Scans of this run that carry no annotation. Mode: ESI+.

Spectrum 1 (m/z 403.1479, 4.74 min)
[57.9599 11];[62.0613 10];
[120.8839 8];[136.1206 8];
[137.0568 8];[175.0339 9];
[194.0815 7];[196.8299 12];
[237.1116 10];[243.0821 8];
[249.9762 12];[251.1404 9];
[253.1118 12];[288.1022 8];
[308.3523 11];[386.2707 8];
[394.2656 12];[403.1483 100]

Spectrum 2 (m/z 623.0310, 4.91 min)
[259.1257 30];[301.2249 37];
[323.2228 34];[333.9419 30];
[337.1096 35];[337.1643 32];
[354.9491 35];[373.2101 32];
[399.0405 32];[424.9521 44];
[475.9972 34];[477.9867 58];
[479.0464 36];[504.9697 35];
[528.2128 32];[540.0052 47];
[558.0106 76];[623.0339 100]

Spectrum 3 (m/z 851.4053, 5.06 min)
[153.0455 14];[167.0259 15];
[221.1778 12];[231.0862 14];
[258.1066 12];[287.2301 11];
[377.2733 16];[382.1732 11];
[416.2133 16];[433.9123 10];
[437.1923 100];[437.2644 12];
[438.2000 54];[450.2911 11];
[530.2811 11];[596.8978 14];
[675.2111 13];[710.1551 13]

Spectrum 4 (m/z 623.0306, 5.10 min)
[142.9483 30];[147.9802 33];
[162.0460 27];[264.2609 24];
[266.0768 24];[299.2066 30];
[351.2214 24];[393.9677 35];
[421.0887 23];[456.0787 26];
[457.9829 25];[477.9760 23];
[503.1176 23];[540.0358 75];
[558.0310 37];[576.9315 25];
[621.5192 29];[623.0330 100]

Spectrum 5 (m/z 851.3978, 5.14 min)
[159.0865 12];[184.0708 10];
[185.0807 12];[227.1112 10];
[237.1440 10];[339.2480 11];
[340.9930 11];[377.2548 12];
[423.1797 11];[437.1887 100];
[438.1984 51];[439.1658 10];
[439.2014 10];[455.1920 11];
[680.1874 11];[717.8442 11];
[782.8526 11];[848.4244 12]

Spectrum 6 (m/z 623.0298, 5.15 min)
[131.1166 27];[133.1066 38];
[145.0458 26];[209.1016 28];
[245.1477 30];[283.0840 30];
[283.2747 29];[284.8660 26];
[313.0583 28];[331.9579 34];
[393.9702 34];[435.1419 30];
[540.0000 62];[558.0085 41];
[559.0486 30];[590.2954 26];
[620.0880 29];[623.0341 100]

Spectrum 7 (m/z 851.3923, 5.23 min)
[120.0897 11];[141.0296 8];
[184.0725 19];[201.1198 7];
[204.0764 7];[275.1667 7];
[301.1107 7];[301.7491 9];
[347.0908 9];[389.3592 7];
[419.8043 11];[437.1925 100];
[438.1910 25];[454.1869 7];
[461.1310 7];[507.7647 7];
[586.8707 7];[643.0452 8]

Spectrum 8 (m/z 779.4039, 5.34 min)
[80.0699 6];[119.0865 7];
[133.0976 6];[139.1478 9];
[171.1482 6];[184.0699 7];
[261.7886 6];[263.2362 9];
[298.2816 6];[300.0190 5];
[303.2294 100];[304.2278 34];
[365.1937 6];[365.2583 6];
[401.2644 6];[423.1914 5];
[437.1844 13];[461.1194 5]

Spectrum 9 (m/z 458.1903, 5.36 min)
[119.0839 12];[121.1030 15];
[124.9613 12];[129.0565 12];
[136.9526 14];[149.0270 13];
[183.1527 16];[193.0673 12];
[252.1504 11];[295.1468 11];
[319.1411 13];[319.1942 71];
[321.2147 21];[337.2029 100];
[338.2096 43];[355.2255 20];
[355.2870 15];[423.6757 11]

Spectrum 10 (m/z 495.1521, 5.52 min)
[78.9426 7];[95.0919 6];
[98.9863 7];[106.0843 6];
[128.0777 7];[129.0523 7];
[154.0747 7];[184.0752 20];
[251.0945 8];[337.2082 7];
[407.9966 7];[417.3079 6];
[423.2124 6];[437.1892 26];
[458.7315 7];[459.1676 9];
[470.0011 8];[495.1501 100]

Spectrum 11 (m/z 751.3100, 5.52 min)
[155.0113 7];[184.0762 8];
[185.0726 7];[315.2921 9];
[328.9335 7];[336.2074 7];
[337.1013 18];[339.2920 9];
[365.1422 10];[409.1792 8];
[434.2384 9];[436.9142 8];
[437.1923 100];[437.2758 7];
[438.1980 28];[454.1844 8];
[543.1230 9];[552.9274 8]

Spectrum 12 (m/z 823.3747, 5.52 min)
[256.8206 8];[283.2780 8];
[292.3083 9];[315.1579 8];
[367.4189 10];[409.1756 17];
[416.2365 9];[434.8227 12];
[436.9018 8];[437.1950 100];
[437.2938 8];[438.1916 40];
[439.2080 16];[440.8745 9];
[522.9131 8];[536.3760 9];
[537.1681 8];[663.6328 8]

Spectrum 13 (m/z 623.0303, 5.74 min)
[227.1289 32];[301.1591 33];
[329.2036 34];[337.1100 51];
[339.1708 32];[341.9808 30];
[342.2234 29];[404.7905 32];
[410.8196 40];[415.2472 32];
[437.1969 52];[466.8472 29];
[503.2153 30];[529.1448 28];
[589.1170 35];[597.3134 35];
[621.3716 29];[623.0338 100]

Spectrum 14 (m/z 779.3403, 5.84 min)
[184.0705 31];[203.0981 15];
[278.2519 16];[281.1441 13];
[363.2493 16];[365.1350 100];
[365.2527 15];[366.1342 17];
[367.1303 25];[367.2206 14];
[367.2562 14];[403.7156 16];
[437.1947 86];[438.1870 40];
[573.1132 14];[589.1462 13];
[614.8470 13];[703.2518 15]

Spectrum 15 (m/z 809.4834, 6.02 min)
[104.1076 14];[184.0733 45];
[225.9384 13];[263.2375 21];
[337.2592 22];[380.7551 13];
[394.2108 13];[395.2756 99];
[396.2725 17];[433.2531 15];
[435.0298 15];[437.1923 100];
[438.1921 52];[439.1938 25];
[462.7977 15];[480.3220 17];
[507.0891 15];[771.3711 13]

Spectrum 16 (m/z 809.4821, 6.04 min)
[104.1116 8];[184.0725 66];
[185.0764 9];[337.2771 7];
[353.2254 7];[395.2779 31];
[395.3491 8];[395.4321 7];
[396.3180 7];[437.1932 100];
[438.1967 42];[483.2855 7];
[496.3555 9];[500.2736 8];
[518.3179 7];[629.7489 8];
[790.4305 9];[805.7268 8]

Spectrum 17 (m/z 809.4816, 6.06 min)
[94.0232 6];[104.1068 6];
[125.0057 6];[165.1557 6];
[184.0711 15];[281.1396 6];
[337.2745 6];[339.3219 6];
[381.7650 6];[395.2760 100];
[396.2784 33];[411.9053 6];
[412.8660 6];[437.1938 61];
[438.1977 37];[439.1888 7];
[459.2434 7];[475.1744 7]

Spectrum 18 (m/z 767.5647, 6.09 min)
[91.0025 12];[98.9825 11];
[104.1049 15];[130.0855 15];
[132.1042 11];[184.0747 21];
[227.1864 11];[234.2240 11];
[283.2885 11];[353.1506 11];
[363.1610 11];[366.9700 11];
[394.0182 11];[395.2765 100];
[396.2802 34];[431.3032 11];
[437.2068 12];[630.2177 13]

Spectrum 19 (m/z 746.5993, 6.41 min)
[133.0907 13];[178.0398 10];
[184.0730 100];[205.0947 9];
[313.1254 11];[341.2723 11];
[345.2497 10];[351.1808 9];
[365.1370 15];[396.1514 9];
[459.1961 10];[497.3076 9];
[531.2420 10];[588.4911 11];
[603.5308 21];[604.5262 16];
[604.5718 10];[605.5535 10]

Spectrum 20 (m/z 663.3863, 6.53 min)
[184.0729 11];[243.1066 3];
[264.2677 4];[292.1761 4];
[319.2302 5];[321.2374 6];
[341.2063 4];[365.1364 100];
[365.2655 5];[366.1426 13];
[367.1409 5];[377.1762 4];
[405.9479 3]

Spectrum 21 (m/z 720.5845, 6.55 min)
[133.0857 24];[162.9503 9];
[177.1093 12];[184.0724 100];
[228.9809 8];[239.2481 17];
[247.2057 10];[292.2331 9];
[293.1546 8];[319.2215 8];
[341.2715 8];[357.3381 8];
[419.1796 26];[420.2197 10];
[421.2349 8];[577.5131 38];
[578.5203 16];[659.2686 12]

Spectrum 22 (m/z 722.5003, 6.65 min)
[133.0834 44];[177.1151 19];
[178.1170 11];[184.0727 100];
[185.0716 14];[205.1235 11];
[263.2383 13];[291.2331 18];
[291.2836 12];[317.2518 14];
[336.2475 11];[370.0688 11];
[395.2743 18];[401.2125 11];
[424.1054 11];[578.5262 14];
[666.4878 12];[706.4752 12]

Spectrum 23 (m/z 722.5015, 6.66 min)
[121.0622 12];[127.1476 15];
[133.0835 47];[165.0915 14];
[177.1156 30];[184.0723 100];
[185.0789 13];[221.1317 17];
[235.1432 10];[247.2070 21];
[248.2137 11];[273.2233 11];
[291.2268 18];[301.1273 17];
[335.2574 10];[577.5278 10];
[578.5157 13];[705.4666 12]

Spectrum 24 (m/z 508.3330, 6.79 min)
[120.9633 32];[133.0828 61];
[140.0665 32];[155.0656 27];
[176.0506 28];[184.0717 49];
[240.1021 33];[243.1815 27];
[270.3150 28];[367.3221 33];
[381.2982 32];[444.2514 34];
[462.2666 49];[462.3401 27];
[463.2699 42];[474.9394 27];
[493.2062 28];[508.3282 100]

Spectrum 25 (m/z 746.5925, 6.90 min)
[98.9464 5];[142.9369 6];
[151.1447 5];[184.0720 100];
[185.0727 11];[232.1223 6];
[271.1187 5];[339.2833 7];
[424.3401 6];[448.2112 4];
[471.3188 5];[547.3608 6];
[602.4915 5];[603.3948 4];
[603.5307 9];[604.5446 10];
[605.5449 7];[606.5355 15]

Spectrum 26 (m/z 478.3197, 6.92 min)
[109.0755 9];[124.0182 11];
[161.1033 11];[175.1127 9];
[191.0858 9];[223.0907 9];
[224.9919 9];[248.0847 10];
[324.3132 10];[329.1971 11];
[339.2841 9];[345.2321 10];
[349.1936 14];[393.1533 9];
[419.1935 18];[435.2159 13];
[462.0789 9];[478.3181 100]

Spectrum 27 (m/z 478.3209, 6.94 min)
[158.9941 5];[166.0536 5];
[184.0694 9];[216.9881 5];
[223.0559 5];[252.1629 6];
[313.2066 5];[329.1974 9];
[336.6798 5];[341.3219 5];
[359.1716 5];[362.9108 5];
[377.2809 6];[436.2403 6];
[453.5193 5];[458.4047 5];
[475.2959 5];[478.3209 100]

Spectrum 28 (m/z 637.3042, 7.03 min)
[118.0809 12];[147.1086 11];
[165.1216 11];[183.1140 11];
[184.0741 25];[185.0784 19];
[286.3028 13];[307.2567 11];
[321.2388 13];[337.0866 13];
[342.2962 11];[361.1766 11];
[393.0794 26];[480.3292 13];
[525.1802 23];[581.2374 100];
[582.2420 33];[637.3108 25]

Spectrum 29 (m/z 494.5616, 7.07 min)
[111.0817 12];[133.0839 12];
[151.0936 14];[157.1291 12];
[172.0929 14];[177.1148 13];
[228.1333 13];[241.1920 13];
[258.3035 12];[270.3109 15];
[335.2283 13];[355.3059 15];
[363.1555 13];[390.3479 12];
[417.1541 16];[435.2861 18];
[489.3020 14];[494.5667 100]

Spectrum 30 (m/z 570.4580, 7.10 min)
[58.8960 6];[133.0857 100];
[134.0914 12];[168.9786 6];
[177.1116 26];[178.1146 6];
[195.1218 6];[204.0797 5];
[221.1375 10];[241.2205 5];
[266.1711 5];[283.1717 10];
[321.2305 5];[327.1986 5];
[329.6661 5];[355.0094 5];
[371.2285 12];[372.2313 5]

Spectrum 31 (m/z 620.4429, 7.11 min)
[141.0889 26];[184.0761 38];
[250.0177 25];[254.2281 25];
[292.2304 30];[293.2059 39];
[321.2391 31];[321.2808 31];
[322.2426 35];[333.3286 25];
[348.2999 32];[355.2828 22];
[378.3275 22];[477.9723 33];
[482.3855 30];[540.0167 33];
[558.0196 25];[620.4464 100]

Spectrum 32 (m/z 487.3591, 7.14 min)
[133.1064 10];[142.9362 9];
[168.1110 13];[176.9879 11];
[177.0487 11];[184.0699 11];
[199.0139 13];[211.1071 9];
[233.0079 11];[280.1381 13];
[302.2015 10];[322.2795 9];
[341.1209 11];[362.2774 11];
[362.9701 11];[445.2461 10];
[464.3592 12];[487.3615 100]

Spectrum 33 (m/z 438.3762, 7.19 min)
[129.1481 13];[133.0855 100];
[134.0946 31];[140.0728 14];
[142.9503 13];[143.0953 16];
[155.0059 25];[173.0328 13];
[177.1133 21];[181.0247 23];
[184.0732 24];[195.1299 19];
[216.9782 20];[239.1463 18];
[253.1380 14];[296.3451 16];
[343.3158 15];[377.2018 19]

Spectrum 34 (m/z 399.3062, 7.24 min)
[105.0713 9];[107.0837 9];
[109.0612 8];[124.9967 7];
[161.0911 9];[175.0316 8];
[184.0719 16];[206.0666 9];
[225.1863 8];[238.9045 9];
[264.2769 8];[281.1911 9];
[295.1942 9];[319.2010 9];
[323.2946 8];[331.2209 15];
[341.1725 11];[399.3066 100]

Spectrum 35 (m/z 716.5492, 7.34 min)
[125.0042 6];[149.1303 5];
[177.1167 11];[184.0731 100];
[239.2290 11];[265.2418 7];
[309.1675 6];[319.2692 5];
[327.2136 7];[340.2947 6];
[359.2587 6];[478.2478 6];
[518.1122 6];[575.5151 6];
[577.5213 35];[578.5278 6];
[578.6391 7];[659.3041 8]

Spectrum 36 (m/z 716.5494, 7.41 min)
[118.0900 4];[125.1345 4];
[133.0835 14];[177.1103 10];
[178.1140 5];[184.0733 100];
[185.0782 5];[221.1360 6];
[239.2387 10];[503.3062 10];
[505.3990 5];[524.3463 5];
[575.4917 5];[575.5212 9];
[577.5134 22];[577.5946 8];
[578.5112 8];[660.2958 5]

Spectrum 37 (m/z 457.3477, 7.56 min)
[98.0939 7];[123.1112 8];
[129.0984 7];[130.0668 13];
[144.0766 8];[168.0804 8];
[174.1494 14];[185.0857 9];
[188.0805 8];[213.1015 8];
[230.1552 7];[284.1444 8];
[287.1950 9];[339.3242 10];
[380.2230 8];[414.2992 7];
[440.2642 7];[457.3473 100]

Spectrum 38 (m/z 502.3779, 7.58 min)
[137.1341 18];[140.0921 16];
[155.0635 14];[157.0583 16];
[158.0680 20];[163.1565 13];
[187.1176 14];[199.0763 15];
[242.9434 13];[265.1152 16];
[277.2058 13];[302.1888 13];
[305.1608 23];[332.1868 13];
[448.9211 13];[491.3595 13];
[494.0598 19];[502.3807 100]

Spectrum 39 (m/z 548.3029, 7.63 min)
[119.0847 100];[120.0897 26];
[132.0949 11];[133.0645 10];
[134.0715 10];[144.0771 10];
[147.0508 15];[159.1241 12];
[160.1111 11];[219.0657 10];
[235.1535 11];[264.1243 11];
[265.2733 10];[287.2800 11];
[343.2321 10];[349.3391 13];
[353.2779 12];[449.3121 10]

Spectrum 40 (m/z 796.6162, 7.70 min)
[119.0964 8];[180.9609 8];
[184.0734 100];[185.0754 13];
[186.0744 13];[197.0643 8];
[200.0473 7];[228.2507 8];
[263.1212 7];[282.2783 10];
[310.3382 8];[405.3866 8];
[491.7548 9];[494.5272 7];
[495.4069 11];[496.4117 7];
[653.5493 10];[741.4950 8]

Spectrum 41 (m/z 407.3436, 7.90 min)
[83.0406 12];[107.0487 12];
[125.0011 21];[147.1195 24];
[150.0968 18];[165.1606 15];
[178.1189 13];[184.0728 80];
[250.1771 45];[251.1714 12];
[264.2729 26];[265.2681 17];
[266.1645 13];[301.2043 13];
[362.3122 13];[381.4461 13];
[386.3182 12];[407.3410 100]

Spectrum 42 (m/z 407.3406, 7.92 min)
[107.0797 8];[108.0465 11];
[123.0686 9];[124.9989 10];
[130.1626 9];[149.0997 8];
[163.8376 9];[164.0982 8];
[184.0744 25];[206.1494 10];
[250.1766 10];[251.1844 9];
[264.2692 26];[293.1862 10];
[369.2008 8];[405.3219 10];
[405.3806 9];[407.3413 100]

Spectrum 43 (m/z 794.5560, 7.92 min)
[87.0808 11];[125.0032 13];
[164.0081 11];[184.0729 100];
[185.0762 11];[204.0849 10];
[392.7919 11];[482.3065 11];
[495.4061 21];[535.4196 11];
[536.4439 11];[537.4515 14];
[605.5549 11];[638.5333 12];
[651.5213 15];[653.5241 13];
[659.2737 10];[735.5340 10]

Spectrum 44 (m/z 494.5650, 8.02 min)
[123.1213 3];[127.0629 2];
[133.0814 2];[133.9887 3];
[135.0838 3];[184.0719 2];
[242.2834 2];[266.9432 2];
[270.3172 4];[278.8757 3];
[355.9009 2];[381.2751 2];
[396.0205 2];[419.4749 3];
[423.2860 2];[475.5072 2];
[492.4254 3];[494.5661 100]

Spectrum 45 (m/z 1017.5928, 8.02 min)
[184.0734 11];[301.2071 11];
[339.3029 10];[347.2801 10];
[350.1531 13];[367.3186 9];
[377.2625 10];[379.2497 16];
[381.2908 23];[553.2640 12];
[638.3137 10];[639.3112 18];
[651.4101 12];[659.2876 100];
[660.2949 38];[661.2933 12];
[810.5906 15];[941.9185 10]

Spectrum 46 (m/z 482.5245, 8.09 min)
[98.9898 13];[114.0932 12];
[137.1360 13];[166.0910 15];
[166.1653 12];[188.0175 12];
[234.9107 12];[254.2776 19];
[256.2528 21];[258.2713 19];
[283.3170 17];[285.0829 13];
[285.2743 12];[343.8643 13];
[437.3613 15];[464.5153 23];
[480.5122 77];[482.5230 100]

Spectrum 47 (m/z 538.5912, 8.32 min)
[135.1201 20];[140.0988 9];
[173.1508 12];[184.0742 16];
[256.2651 9];[257.2584 18];
[282.3171 24];[286.3086 11];
[287.3089 10];[333.2373 10];
[395.2334 9];[397.3587 15];
[520.5553 20];[520.5885 12];
[535.4092 12];[536.3690 10];
[536.5771 39];[538.5903 100]

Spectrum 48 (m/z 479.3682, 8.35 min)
[102.0632 61];[112.1149 59];
[123.0683 58];[137.1313 60];
[177.1150 71];[183.0553 59];
[184.0652 60];[226.2574 59];
[228.2342 62];[258.2841 73];
[286.0916 60];[314.2831 72];
[327.3416 59];[370.3122 72];
[419.3593 100];[425.3616 55];
[431.3085 74];[477.2899 58]

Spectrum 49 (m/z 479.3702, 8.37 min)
[118.0831 25];[122.0580 29];
[122.1107 28];[136.0833 26];
[153.0546 25];[226.2476 33];
[228.2684 24];[230.2457 36];
[254.2837 63];[256.2649 39];
[258.2906 27];[283.2539 24];
[357.3114 27];[391.2397 25];
[405.3619 29];[419.3477 43];
[431.4046 26];[464.5054 100]

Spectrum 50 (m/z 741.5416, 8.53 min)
[175.1496 11];[184.0737 87];
[184.1098 11];[239.2359 13];
[245.2376 12];[313.2812 14];
[471.3675 11];[560.4963 12];
[599.4932 30];[600.5172 14];
[601.5063 15];[601.5149 12];
[603.5344 100];[603.6085 12];
[604.5327 12];[682.4711 16];
[683.4905 19];[741.5441 13]

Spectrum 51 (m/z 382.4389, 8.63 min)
[95.0859 11];[111.1152 13];
[124.0801 12];[125.0015 15];
[130.1553 16];[133.1063 16];
[145.0973 12];[179.1416 12];
[199.1456 12];[215.2601 12];
[228.1303 15];[228.1813 10];
[231.2089 12];[236.2565 11];
[299.7632 11];[312.3299 12];
[324.3201 11];[382.4418 100]

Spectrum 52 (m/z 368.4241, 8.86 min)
[99.0395 8];[100.0509 8];
[101.0815 8];[111.1256 8];
[129.1278 8];[133.0948 9];
[149.0118 10];[197.1338 8];
[227.1796 7];[244.1584 8];
[289.2840 9];[324.3133 9];
[334.3400 8];[350.1635 8];
[352.2608 9];[352.3560 12];
[353.3598 8];[368.4234 100]

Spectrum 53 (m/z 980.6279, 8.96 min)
[326.2752 8];[356.3140 7];
[360.3197 17];[361.3015 7];
[363.2411 11];[365.2393 16];
[389.3014 7];[493.3591 10];
[494.5712 12];[505.3441 8];
[510.5609 26];[587.6044 8];
[643.2951 100];[644.2996 56];
[645.3183 15];[661.3345 9];
[758.3218 7];[840.6733 8]

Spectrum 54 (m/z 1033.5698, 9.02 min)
[353.3308 6];[408.3798 5];
[410.4712 20];[411.3786 5];
[411.4693 10];[413.2665 100];
[413.3487 8];[414.2702 26];
[415.2801 6];[495.5687 6];
[621.3200 12];[622.3136 17];
[643.2934 43];[643.3864 7];
[644.2987 27];[644.3866 6];
[645.3247 6];[661.3112 5]

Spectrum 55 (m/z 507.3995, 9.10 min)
[139.1284 22];[150.0324 22];
[235.2399 20];[254.2794 58];
[254.3064 24];[258.2808 45];
[268.3002 19];[270.3118 23];
[271.3118 21];[282.3135 60];
[286.3102 53];[445.3276 28];
[447.3899 24];[459.3260 20];
[492.5472 49];[504.5286 21];
[505.3419 32];[507.3932 100]

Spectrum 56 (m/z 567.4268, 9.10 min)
[97.1024 17];[111.1129 20];
[155.0090 37];[202.1250 16];
[216.0624 14];[220.1293 14];
[223.2030 15];[248.1243 43];
[266.1357 42];[353.1487 17];
[395.4022 19];[424.3730 15];
[425.3986 100];[426.4000 39];
[435.3144 14];[521.4077 14];
[523.3976 16];[565.4116 16]

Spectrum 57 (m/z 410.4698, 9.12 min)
[76.9893 7];[95.0900 8];
[109.0965 7];[123.1147 8];
[125.0039 8];[125.0610 8];
[132.1011 13];[147.1183 8];
[174.1513 13];[184.0760 19];
[186.2245 8];[264.2666 13];
[265.2776 9];[297.2638 9];
[338.3371 8];[407.3305 9];
[408.4506 10];[410.4747 100]

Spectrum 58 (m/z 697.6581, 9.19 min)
[127.1124 10];[174.1440 10];
[184.0708 33];[195.9557 13];
[205.1973 10];[214.2472 10];
[216.1104 11];[218.1108 11];
[277.1758 12];[286.3133 11];
[360.3218 100];[361.3252 32];
[362.3326 19];[403.2771 13];
[403.3210 13];[455.4937 11];
[520.4712 10];[695.4454 13]

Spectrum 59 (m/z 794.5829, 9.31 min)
[113.0894 7];[174.1429 5];
[184.0720 100];[185.0727 13];
[186.0822 5];[309.2117 6];
[441.3013 8];[484.5766 6];
[494.5630 7];[495.5750 7];
[510.5457 7];[519.4910 8];
[536.5778 7];[589.5579 7];
[652.5616 6];[654.5563 9];
[726.5479 5];[792.5789 7]

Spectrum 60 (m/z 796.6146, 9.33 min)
[184.0723 100];[185.0754 10];
[219.1771 8];[254.1801 5];
[260.1534 11];[264.2631 16];
[264.2866 5];[321.2636 5];
[405.3106 5];[410.4775 8];
[441.2928 6];[518.4677 5];
[602.5765 9];[653.5512 5];
[738.4509 6];[781.4788 5];
[794.5802 6];[796.6107 9]

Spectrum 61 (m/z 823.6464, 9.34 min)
[104.1050 7];[184.0740 100];
[185.0736 15];[186.0771 7];
[259.2023 8];[340.3620 7];
[346.2471 7];[347.2910 7];
[480.5022 7];[480.5373 7];
[482.5329 8];[483.5382 11];
[494.5817 8];[536.5659 8];
[628.6105 7];[762.5464 7];
[766.5753 13];[821.5860 9]

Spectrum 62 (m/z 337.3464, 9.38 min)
[88.0745 58];[91.0598 52];
[109.1054 43];[123.1132 47];
[130.1224 45];[142.1209 38];
[142.1612 47];[148.0851 38];
[149.1367 39];[173.0814 47];
[193.1922 43];[215.1889 45];
[268.3052 100];[289.1850 52];
[295.1683 37];[296.1424 39];
[299.3081 50];[317.8155 48]

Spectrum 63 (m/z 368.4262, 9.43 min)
[100.0217 11];[106.9216 17];
[126.0348 11];[133.0957 12];
[139.1131 12];[161.0740 12];
[184.0877 14];[200.2030 12];
[252.2771 12];[261.1498 11];
[278.0540 14];[279.1957 13];
[283.0818 12];[284.2916 21];
[324.3312 15];[327.1564 10];
[347.9820 11];[368.4283 100]

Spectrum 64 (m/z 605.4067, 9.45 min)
[99.9679 16];[125.0746 12];
[127.0588 12];[152.1370 13];
[207.0641 19];[209.1286 12];
[225.0760 55];[227.0709 22];
[258.2313 16];[284.2264 15];
[284.2934 18];[299.1697 12];
[433.2542 17];[493.2736 27];
[494.2730 17];[545.3645 15];
[549.3638 13];[605.4003 100]

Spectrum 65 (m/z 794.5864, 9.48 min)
[162.9532 8];[164.0106 9];
[184.0727 100];[185.0721 8];
[260.1738 10];[483.5280 8];
[494.5830 10];[510.5431 8];
[518.5015 9];[536.4911 9];
[536.5792 9];[650.5278 9];
[653.5423 12];[653.7104 8];
[726.5570 7];[735.5345 8];
[737.4865 9];[791.5093 8]

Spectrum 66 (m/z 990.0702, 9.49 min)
[184.0768 18];[257.2421 13];
[339.3444 10];[463.3383 11];
[482.5164 11];[494.5700 17];
[497.3887 10];[505.4495 12];
[508.5753 24];[509.3584 11];
[509.5982 20];[510.5602 100];
[511.5600 39];[512.5687 13];
[519.3573 12];[677.4087 10];
[689.4280 11];[713.6561 11]

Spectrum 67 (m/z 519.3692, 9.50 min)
[109.1010 32];[110.1102 35];
[122.0939 34];[123.1194 43];
[131.0738 29];[228.2699 34];
[270.3128 57];[285.1690 42];
[291.2465 33];[307.0984 54];
[407.2583 36];[408.2402 51];
[425.1257 33];[459.4401 33];
[469.3091 33];[481.5232 35];
[517.3751 31];[519.3732 100]

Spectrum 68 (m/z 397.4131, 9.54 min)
[100.0724 13];[121.1108 11];
[133.1196 11];[145.0800 11];
[147.9915 16];[158.1879 14];
[184.0748 13];[186.2200 100];
[187.2208 12];[188.2244 14];
[214.2427 22];[223.0185 12];
[276.2744 12];[296.3305 12];
[325.2467 14];[352.3525 22];
[395.3025 18];[397.4132 29]

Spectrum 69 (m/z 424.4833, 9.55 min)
[68.0965 11];[118.0811 11];
[123.1074 11];[135.1154 11];
[137.1376 14];[145.1015 14];
[148.9918 11];[149.1059 10];
[184.0696 18];[214.2573 11];
[256.3033 15];[270.3135 12];
[282.3136 14];[324.3189 11];
[364.2876 12];[376.2130 15];
[404.2288 11];[424.4814 100]

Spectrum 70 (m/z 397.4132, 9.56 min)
[107.0834 9];[139.1052 10];
[153.1211 11];[158.1871 9];
[181.1587 10];[184.0705 8];
[186.2205 100];[187.2300 19];
[200.9845 10];[214.2427 16];
[221.1858 7];[229.0591 12];
[230.2249 7];[259.1701 7];
[300.3178 10];[334.2757 8];
[363.3186 17];[397.4115 31]

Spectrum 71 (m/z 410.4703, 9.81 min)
[111.1217 6];[113.0578 7];
[137.1295 9];[154.0624 7];
[158.1872 6];[183.1039 7];
[184.0761 6];[187.1444 7];
[197.0561 7];[235.1981 8];
[241.0659 7];[241.2172 7];
[242.2928 6];[270.3217 6];
[312.1831 6];[348.2884 7];
[408.3442 9];[410.4718 100]

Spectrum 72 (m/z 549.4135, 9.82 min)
[109.1008 49];[155.0187 45];
[173.1405 52];[191.1713 47];
[193.1414 48];[354.3801 47];
[430.3747 47];[433.3285 66];
[487.4164 46];[488.3757 47];
[489.3986 94];[489.5625 50];
[490.3979 100];[492.5473 67];
[502.5605 55];[508.3660 55];
[532.5629 74];[547.4052 65]

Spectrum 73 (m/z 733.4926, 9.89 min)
[164.0189 7];[166.1028 8];
[184.0724 100];[185.0742 16];
[191.1228 8];[230.1389 6];
[253.3108 6];[258.3021 6];
[303.0161 6];[339.2936 28];
[340.2948 11];[392.2987 7];
[458.5167 7];[482.5182 8];
[510.5751 6];[511.5479 7];
[592.5809 7];[733.4825 30]

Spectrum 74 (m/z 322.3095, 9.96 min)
[74.0372 5];[119.0808 4];
[121.1001 5];[127.0915 6];
[140.0654 4];[145.1019 4];
[147.1153 5];[166.1218 5];
[214.2374 5];[219.0560 5];
[236.2073 4];[238.1113 5];
[239.8906 4];[255.1023 4];
[256.2943 4];[303.2765 4];
[320.1662 4];[322.3087 100]

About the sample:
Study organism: Pseudomonas aeruginosa group
MS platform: maXis
Study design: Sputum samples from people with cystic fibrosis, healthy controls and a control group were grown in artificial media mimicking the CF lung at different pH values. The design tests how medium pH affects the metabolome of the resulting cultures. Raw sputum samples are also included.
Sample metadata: setting: pH 7; material: sputum culture in artificial CF medium
Study: WinCF pH Experiments
